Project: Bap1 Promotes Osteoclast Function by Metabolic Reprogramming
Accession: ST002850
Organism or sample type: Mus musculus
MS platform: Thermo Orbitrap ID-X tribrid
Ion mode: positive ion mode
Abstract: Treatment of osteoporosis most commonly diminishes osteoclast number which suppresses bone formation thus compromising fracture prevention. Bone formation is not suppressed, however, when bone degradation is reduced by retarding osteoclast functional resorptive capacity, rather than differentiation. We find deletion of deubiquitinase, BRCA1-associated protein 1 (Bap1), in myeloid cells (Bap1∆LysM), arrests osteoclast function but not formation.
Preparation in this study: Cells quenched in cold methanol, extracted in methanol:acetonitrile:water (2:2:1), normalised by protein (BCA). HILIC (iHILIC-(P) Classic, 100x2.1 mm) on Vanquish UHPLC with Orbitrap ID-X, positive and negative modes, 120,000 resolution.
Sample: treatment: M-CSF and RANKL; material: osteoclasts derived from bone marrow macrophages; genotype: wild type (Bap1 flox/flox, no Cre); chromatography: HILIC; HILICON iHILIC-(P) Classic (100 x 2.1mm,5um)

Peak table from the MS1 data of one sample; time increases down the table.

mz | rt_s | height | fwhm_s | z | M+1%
840.429 | 76 | 1.3e5 | 7 | - | -
132.102 | 76 | 1.2e5 | 8 | - | -
498.238 | 76 | 1.2e5 | 7 | - | -
551.282 | 76 | 7.6e4 | 10 | - | -
550.387 | 78 | 2.5e5 | 7 | - | -
446.225 | 78 | 2.4e5 | 7 | - | -
572.371 | 78 | 2.3e5 | 7 | - | -
487.287 | 78 | 2.1e5 | 22 | - | -
401.185 | 78 | 1.9e5 | 7 | - | -
478.233 | 78 | 1.5e5 | 10 | - | -
644.361 | 78 | 1.1e5 | 10 | - | -
185.128 | 78 | 1.1e5 | 15 | - | -
525.304 | 78 | 9.5e4 | 12 | - | -
72.081 | 80 | 2.3e5 | 10 | - | -
201.123 | 80 | 2.2e5 | 20 | - | -
529.298 | 80 | 1.6e5 | 18 | - | -
411.170 | 80 | 1.0e5 | 7 | - | -
283.075 | 80 | 9.7e4 | 7 | - | -
584.341 | 80 | 9.2e4 | 15 | - | -
440.250 | 81 | 2.5e5 | 20 | - | -
247.111 | 81 | 2.2e5 | 25 | - | -
539.319 | 81 | 2.2e5 | 13 | - | -
326.207 | 81 | 1.9e5 | 17 | - | -
251.106 | 81 | 1.9e5 | 15 | - | -
603.327 | 81 | 1.5e5 | 7 | - | -
484.277 | 81 | 1.5e5 | 40 | - | -
547.309 | 81 | 1.3e5 | 12 | - | -
464.216 | 81 | 1.2e5 | 13 | - | -
455.261 | 81 | 1.1e5 | 8 | - | -
419.196 | 81 | 9.4e4 | 10 | - | -
639.371 | 83 | 2.2e5 | 8 | - | -
466.230 | 83 | 1.5e5 | 15 | - | -
324.155 | 83 | 1.3e5 | 22 | - | -
79.575 | 85 | 2.5e5 | 7 | - | -
334.143 | 85 | 2.3e5 | 13 | - | -
533.293 | 85 | 1.5e5 | 13 | - | -
731.372 | 85 | 1.4e5 | 12 | - | -
147.076 | 85 | 1.4e5 | 13 | - | -
173.128 | 85 | 1.4e5 | 10 | - | -
434.207 | 85 | 1.4e5 | 10 | - | -
